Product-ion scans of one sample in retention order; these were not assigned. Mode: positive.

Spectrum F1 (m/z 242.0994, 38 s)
(240.1011 100%); (212.1066 17%); (196.1125 11%); (212.0712 9%); (230.0766 8%); (157.0662 7%); (124.0887 7%); (172.1314 6%); (98.0974 6%); (153.0665 6%)

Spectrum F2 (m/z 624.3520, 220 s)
(622.0289 100%); (540.0059 11%); (477.9896 4%); (558.0168 4%); (475.9927 2%)

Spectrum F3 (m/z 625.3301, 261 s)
(622.0285 100%); (623.0318 27%); (540.0056 11%); (477.9883 5%); (558.0175 4%); (475.9931 3%); (393.9713 2%); (455.9880 2%); (541.0081 2%)

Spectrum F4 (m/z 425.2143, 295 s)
(425.2154 100%); (181.0854 21%); (114.0662 10%); (423.2090 9%); (209.0771 8%); (149.0098 5%); (422.2688 5%)

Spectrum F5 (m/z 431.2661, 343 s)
(137.0456 100%); (181.0851 53%); (151.0764 26%); (355.2627 17%); (136.0660 15%); (357.2758 15%); (177.0965 13%); (399.1824 11%); (105.0701 11%)

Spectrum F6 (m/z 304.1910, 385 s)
(135.0433 100%); (302.3056 78%); (284.2974 14%); (136.0473 11%); (187.0741 8%); (213.0905 7%); (88.0736 6%); (182.1539 5%); (159.0774 5%); (106.0866 5%); (304.1870 5%); (156.1339 4%); (285.2971 4%); (160.0818 4%)

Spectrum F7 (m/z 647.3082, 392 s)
(334.1415 100%); (337.1046 30%); (335.2193 26%); (335.1450 18%); (352.1519 15%); (338.1082 6%); (336.1538 5%); (336.2216 5%); (333.2047 4%); (353.1561 3%)

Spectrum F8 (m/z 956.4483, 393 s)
(334.1418 100%); (335.1461 21%); (352.1524 11%); (336.1537 7%); (335.2188 5%)

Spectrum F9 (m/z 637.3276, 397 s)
(326.1752 100%); (312.1591 58%); (227.0697 36%); (327.1779 20%); (165.1143 20%); (112.0756 19%); (313.1623 12%); (161.0587 8%); (228.0732 6%); (199.0750 5%); (169.0640 5%); (361.2743 4%); (98.0605 3%); (337.2745 3%); (328.1799 3%); (131.0487 3%); (164.1062 3%); (227.1060 2%)

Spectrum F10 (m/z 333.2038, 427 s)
(333.2044 100%); (149.0589 21%); (202.0589 5%); (136.0474 4%); (135.0447 4%); (201.0549 3%); (105.0322 3%); (286.1348 3%); (319.1957 3%)

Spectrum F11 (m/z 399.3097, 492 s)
(399.3055 100%); (175.0137 38%); (231.0790 25%); (249.0947 5%)

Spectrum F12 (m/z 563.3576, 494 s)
(563.3563 100%); (209.0796 15%); (561.3440 10%); (377.2680 6%); (227.1284 5%)

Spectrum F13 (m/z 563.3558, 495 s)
(563.3575 100%); (209.0785 21%); (561.3370 13%); (227.1260 5%); (265.1045 5%); (377.2646 5%); (245.1451 4%)

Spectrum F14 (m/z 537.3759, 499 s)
(537.3762 100%); (535.3591 38%); (497.2681 8%); (534.3521 8%); (498.2822 5%); (321.2412 4%); (363.1665 4%)

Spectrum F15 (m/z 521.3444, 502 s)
(521.3463 100%); (519.2647 8%); (184.0734 6%); (377.2680 5%)

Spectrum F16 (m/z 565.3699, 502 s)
(565.3703 100%); (563.3572 24%); (282.2768 4%)

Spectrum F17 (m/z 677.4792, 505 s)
(677.4803 100%); (675.4245 8%); (184.0712 4%); (407.2039 2%)

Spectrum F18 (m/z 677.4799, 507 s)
(677.4775 100%); (184.0727 19%); (675.4161 14%); (365.1371 5%); (674.4136 3%)

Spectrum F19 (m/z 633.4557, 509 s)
(633.4526 100%); (631.3861 6%); (631.4267 5%); (184.0705 4%)

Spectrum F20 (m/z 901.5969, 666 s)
(901.5959 100%); (533.3306 6%); (417.2472 6%); (591.3784 5%); (87.0447 5%); (707.4629 5%); (649.4200 4%); (475.2921 3%); (823.5426 3%); (899.1154 3%); (476.2959 3%); (765.4969 2%); (99.0814 2%); (603.5383 2%)

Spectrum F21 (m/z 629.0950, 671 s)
(629.0942 100%); (621.4077 4%)

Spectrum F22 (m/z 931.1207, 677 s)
(931.1187 100%); (533.3355 5%); (707.4590 4%); (649.4199 4%); (928.6445 3%); (99.0829 3%); (475.2834 3%); (577.5168 3%); (417.2390 3%); (823.5387 3%); (591.3756 2%)

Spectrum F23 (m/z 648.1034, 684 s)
(648.1050 100%); (632.7509 4%)

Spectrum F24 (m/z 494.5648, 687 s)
(494.5660 100%); (494.4738 3%)

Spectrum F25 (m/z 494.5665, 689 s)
(494.5669 100%); (494.4779 4%)

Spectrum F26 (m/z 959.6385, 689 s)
(959.6403 100%); (533.3271 6%); (957.6785 5%); (707.4594 5%); (475.2884 5%); (957.1735 5%); (591.3691 5%); (649.4151 5%); (823.5483 4%); (765.5007 3%); (417.2401 3%)

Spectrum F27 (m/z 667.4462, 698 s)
(667.4474 100%); (651.7653 9%); (423.2664 8%); (452.2734 7%); (539.3503 6%); (380.2416 5%); (467.3124 5%)

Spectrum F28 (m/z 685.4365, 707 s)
(685.4356 100%); (683.4578 2%)

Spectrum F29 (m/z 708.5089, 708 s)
(607.3888 100%); (551.3284 95%); (663.4543 89%); (495.2649 64%); (608.3987 53%); (664.4586 35%); (552.3292 34%); (496.2710 23%); (609.3921 12%); (665.4597 11%); (439.2012 9%); (497.2716 5%); (705.4583 4%); (440.2102 4%); (708.5040 4%); (706.8075 4%)

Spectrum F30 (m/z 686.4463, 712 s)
(686.4468 100%); (670.7729 5%); (683.4382 5%); (475.2999 4%)

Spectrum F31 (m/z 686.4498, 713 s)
(686.4518 100%); (670.7905 6%); (452.7905 5%); (683.4294 5%); (671.1194 5%); (671.4480 4%); (482.3066 4%); (539.3521 3%)

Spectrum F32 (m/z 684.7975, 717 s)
(417.2401 100%); (475.2785 81%); (117.0958 76%)

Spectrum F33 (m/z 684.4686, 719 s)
(671.1330 100%); (510.3228 96%); (533.3329 78%); (447.2908 75%); (559.5285 73%); (525.3484 70%)

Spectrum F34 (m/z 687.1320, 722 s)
(687.1318 100%); (685.4368 21%); (380.2431 6%); (496.3250 5%)

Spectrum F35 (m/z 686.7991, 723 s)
(686.7988 100%); (409.2678 8%); (503.3126 5%); (447.2820 5%)

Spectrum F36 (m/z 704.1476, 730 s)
(423.2654 100%); (690.1349 98%); (510.3306 95%); (481.8122 71%); (475.2892 67%); (649.4147 63%)

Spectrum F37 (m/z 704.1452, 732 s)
(690.4614 100%)

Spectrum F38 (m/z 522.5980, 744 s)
(522.5969 100%); (270.3165 3%)

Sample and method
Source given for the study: food metagenome
Mass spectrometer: maXis
Study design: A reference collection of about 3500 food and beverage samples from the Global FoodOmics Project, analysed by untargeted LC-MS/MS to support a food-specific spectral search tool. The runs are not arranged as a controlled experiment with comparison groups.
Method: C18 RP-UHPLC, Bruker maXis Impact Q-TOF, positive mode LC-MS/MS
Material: food and beverage
Extract: ethanol
Dataset: Global Foodomics dataset 3500
MassIVE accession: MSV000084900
